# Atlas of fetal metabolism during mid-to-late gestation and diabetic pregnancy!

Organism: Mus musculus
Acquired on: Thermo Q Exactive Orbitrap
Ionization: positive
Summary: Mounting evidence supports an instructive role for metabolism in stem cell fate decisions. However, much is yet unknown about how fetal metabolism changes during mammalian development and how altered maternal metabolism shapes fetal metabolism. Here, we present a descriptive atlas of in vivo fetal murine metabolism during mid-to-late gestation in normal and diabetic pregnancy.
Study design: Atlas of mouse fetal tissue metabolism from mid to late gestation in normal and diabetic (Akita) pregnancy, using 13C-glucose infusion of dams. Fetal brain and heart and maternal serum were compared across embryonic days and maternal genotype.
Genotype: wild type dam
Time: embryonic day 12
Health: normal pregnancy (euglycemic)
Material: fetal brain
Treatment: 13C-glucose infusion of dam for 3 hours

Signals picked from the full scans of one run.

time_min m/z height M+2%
25.97 104.0428 6.1e3 -
25.97 319.1654 5.9e3 -
25.97 161.1169 5.7e3 -
25.97 245.2102 5.5e3 -
25.97 269.2102 5.0e3 -
25.97 460.0337 4.9e3 -
25.97 306.2991 4.9e3 -
25.97 280.1534 4.9e3 -
25.97 380.3357 4.7e3 -
25.97 408.3672 4.7e3 -
25.97 462.1450 4.5e3 -
25.97 180.1128 4.5e3 -
25.97 209.1531 4.3e3 -
25.97 299.1593 4.2e3 -
25.97 422.1831 4.2e3 -
25.97 267.1710 4.2e3 -
25.97 115.0697 4.0e3 -
25.97 326.2064 3.9e3 -
25.97 123.1168 3.9e3 -
26.03 212.0699 6.8e3 -
26.03 174.1486 3.6e3 -
26.08 251.1269 4.3e3 -
26.15 212.0635 1.8e4 -
26.15 242.2832 4.1e3 -
26.15 119.0856 4.1e3 -
26.15 215.1384 3.4e3 -
26.21 91.0546 4.9e3 -
26.27 212.0142 3.4e4 -
26.27 194.1287 4.3e3 -
26.27 112.0507 4.0e3 -
26.27 139.0863 3.9e3 -
26.32 212.1779 5.1e4 -
26.32 171.1052 6.5e3 -
26.32 134.0807 4.1e3 -
26.32 149.0596 3.8e3 -
26.32 143.0700 3.6e3 -
26.39 117.0911 4.0e3 -
26.44 243.1946 4.0e3 -
26.50 212.0111 3.2e4 -
26.56 171.0882 1.0e4 -
26.56 171.1199 7.0e3 -
26.62 212.1750 4.7e4 -
26.62 200.2368 6.8e3 -
26.62 174.1850 5.0e3 -
26.62 170.0810 4.3e3 -
26.62 141.0656 4.0e3 -
26.62 238.1991 4.0e3 -
26.62 254.1492 3.8e3 -
26.68 213.1952 5.0e3 -
26.74 212.1271 3.4e4 -
26.74 239.1484 6.2e3 -
26.74 214.2162 6.0e3 -
26.74 157.1333 4.3e3 -
26.74 258.2055 4.1e3 -
26.74 211.0964 3.4e3 -
26.80 158.1901 3.2e4 -
26.80 171.0545 9.2e3 -
26.80 194.1538 6.4e3 -
26.80 138.0911 4.3e3 -
26.80 433.0405 4.3e3 -
26.86 186.2213 3.9e4 -
26.86 212.0142 3.6e4 -
26.86 153.0505 4.3e3 -
26.86 208.1623 3.4e3 -
26.91 212.1300 2.5e4 -
26.91 324.1432 4.4e3 -
26.91 315.1485 3.8e3 -
26.97 212.0634 2.2e4 -
26.97 140.0704 3.9e3 -
27.09 212.1781 4.3e4 -
27.15 382.0395 4.3e3 -
27.20 155.0811 3.9e3 -
27.27 262.9427 4.2e3 -
27.32 408.3672 5.1e3 -
27.32 224.1278 4.4e3 -
27.32 570.4558 4.3e3 -
27.32 143.0700 4.2e3 -
27.32 280.1534 4.2e3 -
27.32 208.9342 3.9e3 -
27.32 104.0672 3.5e3 -
27.38 196.1175 3.9e3 -
27.38 344.0337 3.6e3 -
27.49 212.0906 8.2e4 -
27.49 370.1849 5.1e3 -
27.49 462.1449 3.9e3 -
27.67 164.0914 4.8e3 -
27.67 179.1063 3.4e3 -
27.73 150.0759 4.1e3 -
27.79 193.1431 3.5e3 -
27.85 212.0144 3.8e4 -
